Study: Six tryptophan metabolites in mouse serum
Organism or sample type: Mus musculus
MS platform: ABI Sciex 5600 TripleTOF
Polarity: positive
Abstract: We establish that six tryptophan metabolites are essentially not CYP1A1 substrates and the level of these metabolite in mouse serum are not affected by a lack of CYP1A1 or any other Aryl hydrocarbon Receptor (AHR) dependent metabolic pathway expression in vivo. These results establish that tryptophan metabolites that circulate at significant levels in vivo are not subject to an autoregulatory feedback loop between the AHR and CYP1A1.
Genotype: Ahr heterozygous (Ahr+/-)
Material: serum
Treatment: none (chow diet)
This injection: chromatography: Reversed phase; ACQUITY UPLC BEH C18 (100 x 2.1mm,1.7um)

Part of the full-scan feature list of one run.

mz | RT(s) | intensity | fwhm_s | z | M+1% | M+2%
816.558 | 865 | 2.5e3 | 21 | - | - | -
730.577 | 865 | 2.3e3 | 23 | - | - | -
795.738 | 868 | 3.8e3 | 93 | - | - | -
810.085 | 868 | 2.2e3 | 21 | - | - | -
568.385 | 868 | 2.0e3 | 8 | - | - | -
787.602 | 870 | 5.6e5 | 10 | - | - | -
546.356 | 870 | 2.4e4 | 16 | - | - | -
568.334 | 870 | 4.1e3 | 10 | - | - | -
412.778 | 870 | 3.1e3 | 36 | - | - | -
894.995 | 870 | 2.5e3 | 23 | - | - | -
684.957 | 870 | 2.2e3 | 16 | - | - | -
570.365 | 873 | 2.8e3 | 21 | - | - | -
694.435 | 873 | 2.4e3 | 16 | 2 | 79 | -
544.336 | 875 | 1.1e5 | 10 | 1 | 35 | -
480.307 | 875 | 4.5e4 | 10 | 1 | 24 | -
540.364 | 875 | 1.3e4 | 13 | - | - | -
289.640 | 875 | 1.2e4 | 18 | - | - | -
280.655 | 875 | 4.8e3 | 21 | - | - | -
943.609 | 875 | 4.0e3 | 8 | - | - | -
682.437 | 875 | 3.7e3 | 13 | 2 | 86 | -
889.696 | 875 | 3.2e3 | 13 | - | - | -
522.353 | 878 | 1.7e6 | 8 | 1 | 32 | 6
683.440 | 878 | 5.3e3 | 21 | 2 | 43 | -
805.009 | 878 | 2.4e3 | 13 | - | - | -
643.438 | 878 | 2.0e3 | 13 | - | - | -
572.368 | 881 | 1.2e4 | 13 | - | - | -
480.343 | 881 | 7.2e3 | 8 | - | - | -
818.592 | 881 | 2.7e3 | 21 | - | - | -
825.621 | 881 | 2.5e3 | 26 | - | - | -
676.450 | 881 | 2.5e3 | 26 | - | - | -
824.541 | 881 | 2.3e3 | 21 | - | - | -
504.339 | 883 | 7.2e3 | 8 | - | - | -
763.601 | 883 | 3.4e3 | 78 | - | - | -
422.761 | 883 | 2.6e3 | 85 | - | - | -
832.579 | 886 | 1.4e4 | 91 | - | - | -
838.624 | 886 | 3.3e3 | 78 | 1 | 40 | -
818.860 | 886 | 1.9e3 | 31 | - | - | -
808.580 | 888 | 4.4e4 | 75 | - | - | -
784.086 | 888 | 2.9e3 | 21 | - | - | -
809.079 | 888 | 2.3e3 | 28 | - | - | -
835.600 | 888 | 2.3e3 | 31 | - | - | -
284.293 | 891 | 3.5e3 | 21 | - | - | -
814.555 | 891 | 2.9e3 | 26 | 2 | 92 | -
769.554 | 891 | 2.1e3 | 26 | - | - | -
802.617 | 891 | 2.0e3 | 49 | - | - | -
785.653 | 894 | 3.4e3 | 52 | - | - | -
337.167 | 894 | 2.9e3 | 96 | - | - | -
548.369 | 896 | 8.7e4 | 8 | 1 | 35 | -
778.572 | 896 | 3.7e3 | 109 | - | - | -
577.377 | 896 | 2.2e3 | 23 | 2 | 64 | -
764.605 | 896 | 2.0e3 | 18 | - | - | -
464.312 | 899 | 7.6e3 | 10 | - | - | -
822.628 | 899 | 2.9e3 | 34 | 1 | 46 | -
785.090 | 899 | 2.0e3 | 21 | - | - | -
510.354 | 901 | 2.0e5 | 10 | 1 | 37 | 6
508.375 | 901 | 2.6e4 | 10 | 1 | 35 | -
532.335 | 901 | 1.9e4 | 10 | 1 | 31 | 11
590.379 | 904 | 1.3e4 | 8 | - | - | -
548.331 | 904 | 2.6e3 | 8 | - | - | -
827.558 | 907 | 2.4e3 | 28 | - | - | -
421.763 | 909 | 4.4e3 | 91 | - | - | -
760.582 | 912 | 3.4e3 | 106 | - | - | -
809.082 | 912 | 2.8e3 | 26 | - | - | -
908.500 | 912 | 2.6e3 | 31 | 1 | 72 | -
828.061 | 914 | 2.4e3 | 49 | - | - | -
798.092 | 914 | 2.3e3 | 13 | - | - | -
826.606 | 914 | 1.9e3 | 13 | - | - | -
536.369 | 920 | 1.1e4 | 10 | - | - | -
824.614 | 920 | 3.1e3 | 80 | - | - | -
827.061 | 920 | 2.7e3 | 47 | - | - | -
506.359 | 922 | 6.6e3 | 148 | - | - | -
674.439 | 922 | 2.5e3 | 21 | - | - | -
818.850 | 922 | 2.0e3 | 41 | - | - | -
816.056 | 925 | 2.6e3 | 16 | - | - | -
277.216 | 925 | 2.3e3 | 13 | - | - | -
823.618 | 925 | 2.0e3 | 21 | - | - | -
524.369 | 927 | 6.9e4 | 18 | - | - | -
775.596 | 927 | 1.9e3 | 57 | - | - | -
525.373 | 930 | 3.3e5 | 8 | 1 | 7 | -
546.352 | 930 | 3.8e4 | 8 | 1 | 32 | 6
311.164 | 930 | 2.7e3 | 8 | - | - | -
818.604 | 932 | 2.6e3 | 13 | - | - | -
677.462 | 932 | 2.5e3 | 16 | - | - | -
816.557 | 932 | 2.1e3 | 36 | - | - | -
787.601 | 935 | 5.9e5 | 36 | 1 | 23 | -
779.577 | 940 | 2.5e3 | 23 | 1 | 41 | -
797.586 | 940 | 2.2e3 | 31 | - | - | -
820.581 | 940 | 2.1e3 | 18 | - | - | -
422.266 | 945 | 2.8e3 | 21 | - | - | -
385.292 | 945 | 2.5e3 | 18 | - | - | -
795.740 | 948 | 2.8e3 | 18 | - | - | -
434.765 | 948 | 2.2e3 | 78 | - | - | -
429.318 | 948 | 2.1e3 | 18 | - | - | -
433.762 | 948 | 2.0e3 | 73 | - | - | -
815.628 | 951 | 2.9e3 | 10 | - | - | -
482.323 | 953 | 5.8e4 | 10 | 1 | 30 | -
311.163 | 953 | 6.2e3 | 21 | 2 | 47 | -
808.027 | 953 | 3.6e3 | 18 | 1 | 49 | -
524.370 | 956 | 2.0e6 | 10 | - | - | -
525.374 | 956 | 1.3e6 | 10 | 1 | 8 | 1
546.352 | 956 | 1.1e5 | 10 | 1 | 30 | 7
552.329 | 956 | 1.7e4 | 10 | - | - | -
290.649 | 956 | 8.7e3 | 10 | 2 | 32 | -
531.013 | 956 | 8.6e3 | 10 | - | - | -
532.029 | 956 | 6.3e3 | 10 | - | - | -
945.126 | 956 | 4.6e3 | 10 | - | - | -
281.664 | 956 | 4.2e3 | 13 | 2 | 52 | -
805.526 | 956 | 3.8e3 | 8 | 2 | 50 | -
312.161 | 956 | 3.1e3 | 10 | - | - | -
592.661 | 958 | 8.7e3 | 13 | - | - | -
683.445 | 958 | 4.4e3 | 18 | 2 | 111 | -
685.442 | 958 | 2.7e3 | 18 | - | - | -
784.106 | 958 | 2.3e3 | 57 | - | - | -
800.664 | 961 | 3.4e3 | 13 | - | - | -
826.552 | 961 | 2.0e3 | 16 | - | - | -
695.444 | 961 | 1.9e3 | 10 | - | - | -
813.669 | 964 | 2.2e3 | 18 | - | - | -
636.421 | 966 | 3.5e3 | 10 | - | - | -
772.617 | 966 | 3.2e3 | 49 | - | - | -
820.586 | 966 | 2.1e3 | 10 | - | - | -
839.632 | 966 | 2.1e3 | 18 | - | - | -
815.620 | 971 | 3.1e3 | 57 | - | - | -
303.232 | 974 | 2.0e4 | 10 | 1 | 18 | -
550.386 | 976 | 4.7e4 | 10 | 1 | 36 | -
572.366 | 976 | 4.3e3 | 10 | - | - | -
822.592 | 976 | 1.9e3 | 31 | - | - | -
811.662 | 982 | 1.1e4 | 122 | - | - | -
762.597 | 984 | 6.6e3 | 189 | 1 | 54 | -
279.232 | 987 | 2.6e4 | 10 | 1 | 17 | -
335.151 | 987 | 3.0e3 | 10 | - | - | -
810.090 | 987 | 2.5e3 | 28 | - | - | -
466.327 | 989 | 6.1e3 | 8 | - | - | -
552.400 | 989 | 4.7e3 | 8 | - | - | -
808.012 | 989 | 3.0e3 | 16 | 1 | 27 | -
379.283 | 989 | 2.5e3 | 8 | - | - | -
754.571 | 989 | 2.2e3 | 65 | - | - | -
812.666 | 992 | 5.8e3 | 41 | - | - | -
433.764 | 995 | 2.4e3 | 91 | - | - | -
510.390 | 997 | 1.5e4 | 10 | - | - | -
468.343 | 997 | 4.5e3 | 13 | 1 | 31 | -
775.602 | 997 | 2.4e3 | 78 | - | - | -
800.613 | 1000 | 6.5e3 | 194 | - | - | -
785.647 | 1000 | 3.4e3 | 26 | - | - | -
870.819 | 1000 | 2.8e3 | 28 | - | - | -
760.582 | 1000 | 2.5e3 | 70 | - | - | -
650.436 | 1002 | 1.3e4 | 13 | 1 | 36 | -
538.384 | 1002 | 7.0e3 | 18 | 1 | 35 | -
672.416 | 1002 | 3.5e3 | 16 | - | - | -
815.056 | 1002 | 2.3e3 | 31 | - | - | -
355.284 | 1005 | 2.6e4 | 10 | 1 | 24 | -
377.266 | 1005 | 1.1e4 | 10 | - | - | -
337.274 | 1005 | 7.8e3 | 10 | 1 | 20 | -
263.237 | 1005 | 5.5e3 | 10 | - | - | -
784.580 | 1005 | 1.9e3 | 39 | 2 | 69 | -
896.047 | 1010 | 2.2e3 | 28 | - | - | -
367.188 | 1013 | 9.5e3 | 13 | 1 | 26 | 37
809.082 | 1013 | 2.6e3 | 18 | - | - | -
827.061 | 1013 | 2.6e3 | 34 | - | - | -
768.550 | 1015 | 5.9e3 | 194 | - | - | -
816.060 | 1015 | 3.0e3 | 10 | - | - | -
776.554 | 1015 | 2.6e3 | 60 | 1 | 46 | -
397.333 | 1018 | 2.6e3 | 85 | - | - | -
810.096 | 1021 | 2.2e3 | 36 | - | - | -
681.488 | 1023 | 2.6e3 | 10 | - | - | -
808.032 | 1023 | 2.1e3 | 21 | - | - | -
786.683 | 1023 | 2.0e3 | 10 | - | - | -
622.408 | 1026 | 2.6e3 | 16 | - | - | -
825.607 | 1026 | 2.0e3 | 41 | - | - | -
434.766 | 1026 | 2.0e3 | 44 | - | - | -
538.385 | 1028 | 3.4e4 | 10 | 1 | 36 | -
443.334 | 1028 | 6.0e3 | 21 | 1 | 35 | -
399.307 | 1028 | 3.4e3 | 23 | - | - | -
438.380 | 1028 | 2.2e3 | 23 | - | - | -
745.553 | 1031 | 3.1e3 | 49 | - | - | -
813.673 | 1031 | 3.0e3 | 26 | - | - | -
815.061 | 1031 | 2.5e3 | 75 | - | - | -
435.266 | 1031 | 2.0e3 | 16 | 2 | 46 | -
256.263 | 1033 | 2.9e3 | 8 | - | - | -
770.572 | 1033 | 2.1e3 | 16 | - | - | -
774.598 | 1036 | 5.0e3 | 137 | - | - | -
838.621 | 1036 | 4.1e3 | 36 | - | - | -
769.555 | 1036 | 3.5e3 | 67 | - | - | -
329.248 | 1039 | 1.3e5 | 10 | 1 | 29 | -
311.238 | 1039 | 7.4e3 | 10 | - | - | -
385.168 | 1039 | 6.0e3 | 13 | 1 | 21 | 50
908.506 | 1039 | 2.5e3 | 75 | - | - | -
773.628 | 1039 | 2.4e3 | 26 | - | - | -
797.625 | 1039 | 2.3e3 | 70 | - | - | -
373.213 | 1041 | 2.3e3 | 10 | - | - | -
784.095 | 1044 | 3.0e3 | 57 | - | - | -
255.232 | 1046 | 1.6e4 | 13 | 1 | 16 | -
237.221 | 1046 | 9.4e3 | 18 | - | - | -
744.551 | 1046 | 4.3e3 | 192 | - | - | -
776.558 | 1046 | 2.3e3 | 31 | 1 | 59 | -
819.857 | 1046 | 2.0e3 | 28 | - | - | -
352.178 | 1049 | 4.0e3 | 10 | 1 | 34 | -
706.500 | 1049 | 3.0e3 | 10 | - | - | -
815.622 | 1052 | 3.0e3 | 60 | 1 | 30 | -
819.596 | 1052 | 2.0e3 | 18 | - | - | -
897.097 | 1054 | 3.2e3 | 18 | - | - | -
720.587 | 1054 | 2.4e3 | 60 | - | - | -
694.461 | 1054 | 2.1e3 | 10 | - | - | -
840.067 | 1054 | 2.1e3 | 21 | - | - | -
730.566 | 1054 | 2.1e3 | 70 | - | - | -
828.567 | 1059 | 2.2e3 | 47 | 1 | 56 | -
800.673 | 1059 | 2.0e3 | 18 | - | - | -
433.765 | 1062 | 2.6e3 | 23 | 2 | 79 | -
531.273 | 1062 | 2.0e3 | 10 | - | - | -
422.265 | 1065 | 2.8e3 | 44 | - | - | -
269.225 | 1065 | 2.7e3 | 21 | - | - | -
752.551 | 1065 | 2.4e3 | 21 | - | - | -
576.329 | 1065 | 2.1e3 | 18 | - | - | -
817.572 | 1065 | 2.0e3 | 23 | - | - | -
818.599 | 1067 | 3.2e3 | 28 | - | - | -
810.084 | 1067 | 2.4e3 | 23 | 1 | 68 | -
827.062 | 1067 | 2.4e3 | 28 | - | - | -
825.613 | 1070 | 2.1e3 | 39 | - | - | -
305.248 | 1072 | 3.9e4 | 10 | 1 | 22 | -
361.166 | 1072 | 4.2e3 | 13 | 1 | 40 | 41
287.237 | 1072 | 3.2e3 | 10 | - | - | -
813.674 | 1072 | 2.1e3 | 47 | - | - | -
797.587 | 1075 | 2.7e3 | 10 | 2 | 86 | -
506.360 | 1083 | 6.1e3 | 44 | - | - | -
422.763 | 1083 | 2.9e3 | 44 | 2 | 69 | -
788.604 | 1085 | 1.7e5 | 75 | - | - | -
790.519 | 1085 | 9.9e3 | 13 | 1 | 64 | -
787.681 | 1085 | 3.3e3 | 10 | - | - | -
894.993 | 1085 | 3.1e3 | 124 | - | - | -
826.556 | 1085 | 2.9e3 | 34 | - | - | -
816.565 | 1085 | 2.4e3 | 13 | 1 | 79 | -
908.499 | 1085 | 2.1e3 | 18 | - | - | -
425.277 | 1085 | 2.0e3 | 31 | - | - | -
862.627 | 1085 | 2.0e3 | 26 | - | - | -
824.618 | 1088 | 4.7e3 | 26 | 1 | 29 | -
797.614 | 1088 | 3.5e3 | 41 | - | - | -
812.500 | 1088 | 2.9e3 | 10 | - | - | -
660.304 | 1093 | 3.7e3 | 52 | 1 | 36 | -
815.059 | 1093 | 3.5e3 | 10 | - | - | -
787.601 | 1096 | 1.4e6 | 26 | - | - | -
811.601 | 1096 | 3.2e5 | 96 | 1 | 40 | 14
790.610 | 1096 | 5.1e3 | 60 | - | - | -
659.286 | 1096 | 5.0e3 | 13 | - | - | -
769.554 | 1096 | 3.3e3 | 62 | - | - | -
809.083 | 1096 | 2.9e3 | 26 | - | - | -
820.580 | 1096 | 2.6e3 | 34 | 2 | 91 | -
816.564 | 1096 | 2.1e3 | 13 | - | - | -
340.165 | 1096 | 1.9e3 | 18 | - | - | -
810.598 | 1098 | 3.7e5 | 171 | - | - | -
808.580 | 1098 | 1.1e5 | 18 | 1 | 48 | -
832.578 | 1098 | 4.8e4 | 18 | 1 | 60 | -
281.248 | 1098 | 4.7e4 | 10 | 1 | 18 | -
263.237 | 1098 | 2.3e4 | 10 | - | - | -
337.168 | 1098 | 1.3e4 | 16 | - | - | -
339.163 | 1098 | 5.0e3 | 18 | - | - | -
799.663 | 1098 | 4.4e3 | 73 | - | - | -
784.099 | 1098 | 3.8e3 | 47 | - | - | -
775.593 | 1098 | 3.1e3 | 18 | 1 | 57 | -
614.398 | 1098 | 3.1e3 | 10 | - | - | -
245.227 | 1098 | 2.8e3 | 13 | - | - | -
820.880 | 1098 | 2.3e3 | 28 | - | - | -
877.573 | 1098 | 2.0e3 | 16 | 1 | 62 | -
836.612 | 1101 | 1.5e4 | 194 | 1 | 62 | -
795.744 | 1101 | 4.4e3 | 18 | - | - | -
773.641 | 1101 | 3.5e3 | 13 | - | - | -
813.682 | 1101 | 2.8e3 | 26 | - | - | -
809.073 | 1101 | 2.3e3 | 47 | - | - | -
720.586 | 1101 | 2.3e3 | 23 | - | - | -
876.561 | 1101 | 2.1e3 | 18 | - | - | -
661.305 | 1101 | 1.9e3 | 39 | - | - | -
331.264 | 1103 | 1.5e4 | 10 | - | - | -
818.854 | 1103 | 3.7e3 | 34 | - | - | -
795.738 | 1103 | 3.4e3 | 119 | - | - | -
858.596 | 1103 | 2.8e3 | 21 | - | - | -
818.587 | 1103 | 2.6e3 | 44 | - | - | -
822.596 | 1103 | 2.0e3 | 34 | - | - | -
839.627 | 1103 | 2.0e3 | 41 | - | - | -
799.676 | 1103 | 1.9e3 | 28 | - | - | -
774.603 | 1106 | 4.5e3 | 47 | 1 | 56 | 39
752.555 | 1106 | 3.0e3 | 21 | - | - | -
869.765 | 1109 | 5.3e3 | 88 | - | - | -
801.616 | 1109 | 3.9e3 | 49 | 1 | 45 | -
808.014 | 1109 | 3.1e3 | 21 | - | - | -
810.087 | 1109 | 2.6e3 | 36 | 1 | 81 | -
357.300 | 1109 | 2.6e3 | 18 | - | - | -
745.551 | 1109 | 2.4e3 | 21 | - | - | -
811.664 | 1111 | 5.3e3 | 52 | - | - | -
816.536 | 1116 | 5.5e3 | 18 | 1 | 61 | -
797.590 | 1116 | 3.7e3 | 16 | - | - | -
805.577 | 1116 | 2.5e3 | 34 | - | - | -
678.470 | 1116 | 2.2e3 | 23 | - | - | -
769.573 | 1116 | 2.0e3 | 13 | - | - | -
827.558 | 1119 | 3.8e3 | 31 | - | - | -
785.651 | 1119 | 3.0e3 | 28 | - | - | -
808.027 | 1119 | 2.0e3 | 23 | - | - | -
552.401 | 1122 | 1.8e4 | 10 | 1 | 44 | -
506.359 | 1122 | 6.3e3 | 49 | 1 | 49 | -
796.618 | 1122 | 5.5e3 | 171 | - | - | -
433.763 | 1122 | 2.7e3 | 21 | 2 | 60 | -
818.597 | 1122 | 2.6e3 | 34 | - | - | -
785.095 | 1122 | 2.4e3 | 39 | - | - | -
816.056 | 1122 | 2.3e3 | 16 | - | - | -
801.672 | 1122 | 2.0e3 | 13 | - | - | -
421.764 | 1124 | 5.0e3 | 36 | 2 | 61 | -
824.617 | 1124 | 2.9e3 | 36 | - | - | -
828.064 | 1127 | 1.9e3 | 49 | 2 | 93 | -
822.091 | 1127 | 1.9e3 | 26 | 2 | 143 | -
457.349 | 1129 | 2.7e3 | 36 | - | - | -
794.730 | 1132 | 5.3e3 | 83 | - | - | -
826.557 | 1132 | 3.4e3 | 21 | - | - | -
814.555 | 1132 | 2.9e3 | 31 | - | - | -
805.570 | 1132 | 2.7e3 | 23 | - | - | -
764.607 | 1132 | 2.1e3 | 23 | - | - | -
412.777 | 1134 | 6.1e3 | 44 | 2 | 50 | -
827.570 | 1134 | 3.6e3 | 16 | - | - | -
815.558 | 1134 | 3.1e3 | 13 | 1 | 49 | -
424.779 | 1134 | 2.9e3 | 26 | - | - | -
876.557 | 1134 | 2.1e3 | 21 | - | - | -
812.669 | 1137 | 4.1e3 | 21 | - | - | -
752.559 | 1137 | 2.8e3 | 26 | - | - | -
798.587 | 1137 | 2.6e3 | 23 | - | - | -
786.598 | 1140 | 8.0e5 | 189 | - | - | -
789.607 | 1140 | 1.9e4 | 148 | - | - | -
806.571 | 1140 | 3.8e3 | 13 | - | - | -
818.066 | 1140 | 2.5e3 | 26 | - | - | -
405.293 | 1140 | 2.1e3 | 10 | - | - | -
819.860 | 1140 | 2.0e3 | 28 | - | - | -
838.624 | 1142 | 4.6e3 | 93 | 1 | 50 | -
784.090 | 1142 | 3.3e3 | 21 | - | - | -
797.622 | 1142 | 2.5e3 | 10 | - | - | -
747.616 | 1142 | 2.1e3 | 10 | - | - | -
815.567 | 1142 | 2.1e3 | 13 | - | - | -
357.300 | 1145 | 2.1e4 | 13 | 1 | 29 | 6
339.289 | 1145 | 5.4e3 | 16 | 1 | 36 | -
870.820 | 1145 | 3.7e3 | 91 | - | - | -
809.085 | 1145 | 3.0e3 | 21 | - | - | -
785.655 | 1145 | 2.8e3 | 10 | - | - | -
797.589 | 1147 | 2.7e3 | 13 | 2 | 99 | -
770.565 | 1147 | 1.9e3 | 10 | - | - | -
908.511 | 1153 | 2.6e3 | 36 | - | - | -
424.775 | 1153 | 2.2e3 | 10 | 2 | 77 | -
